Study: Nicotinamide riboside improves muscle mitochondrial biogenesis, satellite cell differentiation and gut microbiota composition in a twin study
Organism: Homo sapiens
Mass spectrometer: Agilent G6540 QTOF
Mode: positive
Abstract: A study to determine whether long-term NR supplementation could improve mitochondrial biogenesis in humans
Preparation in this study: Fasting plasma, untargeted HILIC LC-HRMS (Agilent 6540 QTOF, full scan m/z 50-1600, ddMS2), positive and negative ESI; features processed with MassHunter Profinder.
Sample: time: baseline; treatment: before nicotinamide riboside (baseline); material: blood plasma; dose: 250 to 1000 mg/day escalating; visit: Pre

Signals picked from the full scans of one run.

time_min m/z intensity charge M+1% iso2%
0.41 1194.819 7.0e4 1 83 36
0.42 515.414 1.4e6 1 31 8
0.42 532.441 1.3e6 1 32 8
0.42 663.455 1.3e6 1 44 10
0.42 604.461 6.4e4 1 37 10
0.42 537.396 6.1e4 1 34 -
0.42 553.369 3.0e4 1 33 18
0.42 329.215 2.1e4 1 27 -
0.42 621.311 1.9e4 - - -
0.42 707.492 1.9e4 1 58 21
0.42 560.464 1.4e4 - - -
0.42 499.435 1.4e4 - - -
0.42 607.390 1.1e4 1 38 -
0.42 680.480 7.1e3 - - -
0.42 750.407 6.0e3 - - -
0.42 721.508 5.8e3 1 54 -
0.42 934.640 3.2e3 - - -
0.44 531.409 5.8e4 - - -
0.44 431.179 5.5e4 1 31 -
0.44 429.372 3.7e4 - - -
0.44 570.442 2.3e4 1 43 16
0.44 637.306 2.1e4 - - -
0.44 654.333 1.8e4 1 38 -
0.44 473.318 1.5e4 - - -
0.44 566.412 1.3e4 - - -
0.44 647.460 1.1e4 1 48 -
0.44 567.418 1.0e4 - - -
0.44 565.405 9.6e3 - - -
0.44 550.415 9.5e3 - - -
0.45 338.343 5.7e5 1 23 4
0.45 551.426 7.0e4 1 48 14
0.45 228.196 5.2e4 1 12 -
0.45 226.181 5.2e4 - - -
0.45 430.380 4.9e4 1 35 -
0.45 675.678 2.9e4 - - -
0.45 244.191 2.6e4 1 12 -
0.45 549.410 1.2e4 - - -
0.45 445.368 1.1e4 - - -
0.45 742.401 1.1e4 - - -
0.45 208.169 8.4e3 - - -
0.45 597.395 8.3e3 - - -
0.45 643.531 7.6e3 - - -
0.45 369.351 6.9e3 - - -
0.45 366.373 6.9e3 - - -
0.45 399.251 4.8e3 - - -
0.45 728.385 4.5e3 - - -
0.45 530.311 4.5e3 - - -
0.45 630.328 3.0e3 - - -
0.45 639.190 2.8e3 - - -
0.46 585.272 2.9e6 1 36 7
0.46 568.298 2.4e6 1 27 6
0.46 299.140 2.1e5 1 17 -
0.46 584.264 1.6e5 - - -
0.46 640.319 1.4e5 1 30 8
0.46 577.484 9.0e4 1 36 -
0.46 816.424 7.0e4 1 40 12
0.46 281.248 6.7e4 1 20 -
0.46 392.192 6.2e4 1 20 -
0.46 581.241 5.5e4 1 41 -
0.46 575.468 4.8e4 - - -
0.46 583.255 4.7e4 - - -
0.46 622.309 4.6e4 1 31 15
0.46 595.494 4.0e4 1 38 27
0.46 299.259 3.7e4 1 19 -
0.46 579.498 3.3e4 1 32 13
0.46 279.232 3.1e4 1 18 -
0.46 336.326 2.1e4 1 25 -
0.46 593.479 2.0e4 1 43 -
0.46 283.109 1.7e4 - - -
0.46 312.160 1.6e4 1 27 -
0.46 595.308 1.6e4 1 35 -
0.46 285.124 1.4e4 - - -
0.46 589.227 1.3e4 - - -
0.46 573.453 1.2e4 1 47 -
0.46 436.219 1.1e4 - - -
0.46 573.253 1.1e4 - - -
0.46 619.492 1.1e4 1 38 -
0.46 714.371 1.1e4 1 43 -
0.46 557.455 1.0e4 1 39 -
0.46 352.321 1.0e4 - - -
0.46 464.214 1.0e4 - - -
0.46 591.463 9.8e3 - - -
0.46 177.055 9.0e3 - - -
0.46 524.273 8.4e3 - - -
0.46 386.219 7.1e3 - - -
0.46 1223.453 6.6e3 1 66 -
0.46 354.337 6.5e3 - - -
0.46 635.467 6.5e3 1 39 -
0.46 223.097 6.2e3 - - -
0.46 475.298 6.1e3 1 38 -
0.46 694.330 5.8e3 - - -
0.46 284.117 5.7e3 - - -
0.46 888.446 5.6e3 - - -
0.46 450.235 5.4e3 - - -
0.46 405.373 5.2e3 - - -
0.46 712.340 5.2e3 - - -
0.46 1169.536 4.7e3 - - -
0.46 623.227 4.7e3 1 34 -
0.46 334.310 4.7e3 - - -
0.46 269.225 4.6e3 - - -
0.46 610.502 4.4e3 - - -
0.46 315.254 4.3e3 - - -
0.46 99.044 4.2e3 - - -
0.46 435.347 4.2e3 - - -
0.46 209.155 3.3e3 - - -
0.47 286.144 8.7e4 1 19 3
0.47 320.171 7.4e4 1 15 -
0.47 198.185 2.2e4 - - -
0.47 424.363 2.0e4 1 30 -
0.47 521.420 1.9e4 1 36 -
0.47 468.389 1.8e4 - - -
0.47 380.337 1.4e4 1 25 -
0.47 297.242 1.2e4 1 22 -
0.47 295.227 1.2e4 1 20 -
0.47 469.390 9.6e3 1 21 -
0.47 452.394 8.0e3 1 33 -
0.47 496.420 8.0e3 1 37 -
0.47 556.297 7.9e3 - - -
0.47 617.476 7.7e3 1 37 -
0.47 641.546 7.7e3 1 48 -
0.47 639.530 6.9e3 - - -
0.47 519.406 6.6e3 1 47 -
0.47 523.434 6.4e3 1 34 -
0.47 540.445 6.3e3 1 46 -
0.47 539.431 5.7e3 - - -
0.47 549.450 5.5e3 - - -
0.47 326.305 5.4e3 - - -
0.47 607.252 5.0e3 - - -
0.47 249.206 5.0e3 - - -
0.47 313.238 4.9e3 - - -
0.47 277.216 4.9e3 - - -
0.47 633.451 4.9e3 - - -
0.47 496.275 4.7e3 - - -
0.47 589.448 4.4e3 - - -
0.47 491.372 3.8e3 - - -
0.47 363.311 3.5e3 - - -
0.47 493.386 3.4e3 - - -
0.47 503.409 3.3e3 - - -
0.47 465.357 3.3e3 - - -
0.47 303.144 3.3e3 - - -
0.47 495.404 3.1e3 - - -
0.47 574.336 2.8e3 - - -
0.47 555.440 2.7e3 - - -
0.48 415.212 2.3e4 - - -
0.48 432.238 1.3e4 - - -
0.48 512.415 1.3e4 1 33 -
0.48 183.079 1.1e4 - - -
0.48 556.442 1.0e4 - - -
0.48 324.202 9.2e3 - - -
0.48 698.359 5.9e3 1 39 -
0.48 163.075 5.8e3 - - -
0.48 158.154 5.5e3 - - -
0.48 672.378 4.4e3 - - -
0.48 573.333 4.2e3 - - -
0.48 601.267 4.0e3 - - -
0.48 233.175 3.8e3 - - -
0.48 225.186 3.6e3 - - -
0.48 469.331 2.8e3 - - -
0.49 387.194 1.2e5 1 19 -
0.49 471.347 1.1e5 1 31 -
0.49 457.331 2.8e4 1 28 -
0.49 431.231 2.3e4 - - -
0.49 315.134 2.1e4 - - -
0.49 200.165 1.4e4 - - -
0.49 600.467 4.9e3 1 42 -
0.49 804.457 4.6e3 - - -
0.49 109.101 4.5e3 - - -
0.50 207.159 1.0e5 - - -
0.50 431.316 2.0e4 1 25 -
0.50 224.186 1.8e4 - - -
0.50 131.106 1.3e4 - - -
0.50 338.181 1.1e4 - - -
0.50 73.065 1.1e4 - - -
0.50 406.209 4.0e3 - - -
0.50 512.270 3.7e3 1 33 -
0.50 563.214 3.3e3 - - -
0.50 263.103 3.0e3 - - -
0.51 514.287 8.7e4 1 26 6
0.51 655.317 2.1e4 1 37 12
0.51 591.318 2.0e4 1 44 -
0.51 182.058 1.6e4 - - -
0.51 165.031 1.0e4 - - -
0.51 593.332 9.3e3 - - -
0.51 762.412 6.6e3 - - -
0.51 590.309 5.1e3 - - -
0.51 470.260 4.7e3 - - -
0.52 266.160 3.9e4 - - -
0.52 249.134 3.5e4 - - -
0.52 547.220 1.5e4 1 32 -
0.52 136.112 7.5e3 1 9 -
0.52 251.186 6.6e3 - - -
0.52 575.315 3.3e3 1 39 -
0.52 536.270 3.2e3 - - -
0.53 473.326 2.7e4 1 30 6
0.53 174.149 1.7e4 - - -
0.53 156.138 1.3e4 - - -
0.53 301.119 1.2e4 - - -
0.53 285.124 1.0e4 - - -
0.53 452.213 4.9e3 - - -
0.53 666.332 2.9e3 1 43 22
0.54 240.145 7.4e3 - - -
0.54 396.223 7.2e3 - - -
0.54 615.246 3.4e3 1 53 -
0.54 796.398 2.7e3 1 63 35
0.55 195.088 2.3e5 1 9 -
0.55 289.118 1.7e4 - - -
0.55 307.201 1.0e4 - - -
0.55 193.144 4.7e3 - - -
0.55 205.097 4.5e3 - - -
0.55 211.144 4.4e3 - - -
0.55 257.222 3.4e3 - - -
0.56 198.053 2.7e4 - - -
0.56 363.217 2.3e4 - - -
0.56 181.026 1.8e4 - - -
0.56 223.097 1.1e4 - - -
0.56 370.208 8.1e3 - - -
0.56 197.129 6.5e3 - - -
0.56 225.064 4.6e3 - - -
0.56 630.207 3.1e3 - - -
0.57 146.063 1.6e4 - - -
0.57 319.129 5.0e3 - - -
0.58 436.235 4.1e5 1 27 4
0.58 480.272 5.9e4 1 33 5
0.58 597.365 4.5e4 1 37 8
0.58 208.097 1.5e4 - - -
0.58 418.224 1.4e4 1 23 -
0.58 442.160 9.8e3 - - -
0.58 408.228 8.9e3 1 27 -
0.58 595.348 8.3e3 1 41 -
0.58 207.092 7.9e3 - - -
0.58 467.276 6.9e3 - - -
0.58 235.098 6.5e3 - - -
0.58 306.172 6.3e3 - - -
0.58 474.190 5.3e3 - - -
0.58 352.177 4.9e3 - - -
0.58 458.216 4.7e3 - - -
0.58 291.149 4.3e3 - - -
0.58 271.206 4.1e3 - - -
0.58 294.110 3.0e3 - - -
0.59 114.091 3.1e6 1 6 -
0.59 227.176 3.7e5 - - -
0.59 494.288 7.8e3 1 39 -
0.59 79.054 7.0e3 - - -
0.59 69.070 6.5e3 - - -
0.59 96.081 6.2e3 - - -
0.59 498.156 5.4e3 - - -
0.59 776.540 3.2e3 1 65 -
0.60 220.147 6.1e3 - - -
0.60 210.222 5.3e3 - - -
0.60 195.120 3.1e3 - - -
0.61 583.256 1.2e5 - - -
0.61 349.140 1.3e4 1 19 -
0.61 582.246 5.1e3 - - -
0.61 1167.519 5.1e3 1 84 30
0.61 581.239 5.1e3 - - -
0.61 158.118 3.7e3 - - -
0.61 331.129 3.1e3 - - -
0.62 333.145 4.5e4 1 18 -
0.62 284.171 1.4e4 - - -
0.62 267.145 9.9e3 - - -
0.62 132.102 4.0e3 - - -
0.63 460.276 1.7e4 1 22 -
0.63 228.196 4.0e3 - - -
0.63 589.303 3.8e3 - - -
0.63 647.235 3.4e3 1 49 -
0.63 631.241 3.4e3 - - -
0.63 146.981 3.3e3 - - -
0.64 665.246 7.4e4 1 36 9
0.64 144.102 1.5e4 - - -
0.64 166.159 8.7e3 - - -
0.64 144.982 7.6e3 - - -
0.64 144.175 7.0e3 - - -
0.64 471.176 6.9e3 - - -
0.64 587.277 6.1e3 - - -
0.64 156.102 5.7e3 - - -
0.64 649.250 3.3e3 1 34 -
0.64 184.206 3.1e3 - - -
0.65 181.072 2.0e4 1 9 -
0.65 874.668 1.5e4 1 58 -
0.65 876.683 1.2e4 1 49 -
0.65 872.650 9.4e3 - - -
0.65 228.233 7.9e3 1 17 -
0.65 878.698 6.3e3 - - -
0.65 538.482 5.8e3 - - -
0.65 902.698 4.7e3 1 54 -
0.65 599.250 4.4e3 1 38 30
0.65 900.683 4.0e3 1 58 -
0.65 709.284 3.3e3 1 35 -
0.66 818.608 3.6e5 1 49 -
0.66 790.578 2.5e5 1 49 -
0.66 816.592 1.0e5 1 49 -
0.66 854.571 7.9e4 1 50 -
0.66 846.637 2.9e4 - - -
0.66 860.617 2.0e4 1 47 -
0.66 894.602 1.9e4 - - -
0.66 850.666 1.8e4 - - -
0.66 862.631 1.8e4 1 43 27
0.66 852.555 1.7e4 - - -
0.66 878.570 1.5e4 1 56 -
0.66 844.621 1.4e4 1 52 -
0.66 880.584 9.3e3 - - -
0.66 842.605 6.4e3 - - -
0.66 100.076 4.9e3 - - -
0.66 852.677 3.1e3 - - -
0.67 834.603 1.2e6 1 51 23
0.67 794.608 5.2e5 1 49 -
0.67 792.592 4.2e5 1 51 -
0.67 832.587 4.0e5 1 53 -
0.67 766.577 3.9e5 1 45 -
0.67 830.570 9.0e4 1 49 -
0.67 764.560 7.7e4 1 52 -
0.67 130.159 3.9e4 - - -
0.67 858.600 1.5e4 1 46 -
0.67 1599.159 1.5e4 - - -
0.67 1574.164 1.4e4 - - -
0.67 828.553 1.4e4 1 52 -
0.67 1558.160 4.4e3 1 73 -
0.68 806.569 4.1e6 1 49 -
0.68 808.583 1.8e6 1 40 -
0.68 810.600 1.1e6 1 43 24
0.68 768.589 2.0e5 1 42 -
0.68 1576.158 2.2e4 1 70 -
0.68 354.029 3.4e3 - - -
0.68 356.025 3.0e3 - - -
0.69 782.568 2.6e6 1 46 -
0.69 780.553 1.6e6 1 47 -
0.69 784.584 1.5e6 1 42 -
0.69 1564.129 1.7e5 1 86 106
0.69 1590.141 1.4e5 - - -
0.69 1592.156 1.0e5 1 67 52
0.69 1562.113 7.4e4 1 87 -
0.69 742.573 6.1e4 1 41 -
0.69 778.539 4.0e4 1 47 -
0.69 1560.099 1.9e4 - - -
0.69 1550.138 1.2e4 1 74 87
0.69 428.371 8.1e3 1 21 -
0.69 1524.126 6.2e3 1 88 -
0.69 1580.162 5.9e3 - - -
0.69 125.000 5.8e3 - - -
0.69 740.556 3.6e3 - - -
0.69 1582.172 3.5e3 - - -
0.70 758.571 5.3e6 1 46 -
0.70 760.584 2.0e6 1 37 9
0.70 786.600 9.9e5 1 43 16
0.70 756.556 3.2e5 1 42 -
0.70 1517.139 2.0e5 1 105 67
0.70 1540.131 1.8e5 1 82 105
0.70 1538.116 8.8e4 1 89 -
0.70 772.586 7.5e4 1 45 -
0.70 1546.172 5.4e4 1 49 -
0.70 426.357 3.5e4 1 25 -
0.70 1514.116 3.0e4 1 84 -
0.70 184.074 2.7e4 1 6 -
0.70 754.538 2.6e4 1 46 -
0.70 424.343 1.4e4 1 29 -
0.70 1530.148 9.7e3 1 75 -
0.70 718.567 7.4e3 1 52 -
0.70 1549.167 4.2e3 - - -
0.70 1500.127 3.7e3 1 88 -
0.70 716.556 3.5e3 1 47 -
0.71 732.556 2.9e5 1 40 -
0.71 730.540 1.0e5 1 40 -
0.71 706.541 3.9e4 1 43 9
0.71 195.123 3.5e4 1 9 -
0.71 400.343 3.0e4 1 24 5
0.71 398.328 2.7e4 1 25 -
0.71 1490.117 2.5e4 1 82 69
0.71 735.572 1.9e4 1 28 -
0.71 704.525 1.3e4 1 41 -
0.71 396.312 1.1e4 1 23 -
0.71 1488.103 1.0e4 - - -
0.71 720.559 9.5e3 1 47 -
0.71 1512.103 7.7e3 1 85 -
0.71 1502.129 7.4e3 1 74 -
0.71 1464.103 4.2e3 - - -
0.71 422.327 4.1e3 - - -
0.71 386.327 3.1e3 - - -
0.72 370.297 3.5e5 1 21 -
0.72 358.297 9.2e4 1 22 4
0.72 372.311 6.2e4 1 20 -
0.72 185.129 4.7e4 1 12 -
0.72 392.281 4.6e4 1 26 -
0.72 748.532 2.0e4 1 41 -
0.72 750.544 1.7e4 1 46 -
0.72 394.296 1.6e4 - - -
0.72 678.508 8.8e3 1 43 13
0.72 122.096 8.2e3 - - -
0.72 1508.111 4.2e3 1 67 -
0.72 212.149 4.0e3 - - -
0.72 126.092 3.2e3 - - -
0.72 1534.131 3.0e3 1 77 -
0.73 585.272 2.2e5 1 35 7
0.73 368.280 1.4e5 1 22 -
0.73 1342.837 4.3e4 1 83 65
0.73 356.280 3.5e4 1 20 -
0.73 1366.835 1.6e4 1 79 82
0.73 114.092 1.5e4 - - -
0.73 1390.836 1.2e4 1 83 78
0.73 724.529 8.7e3 1 53 -
0.73 583.255 8.2e3 1 49 -
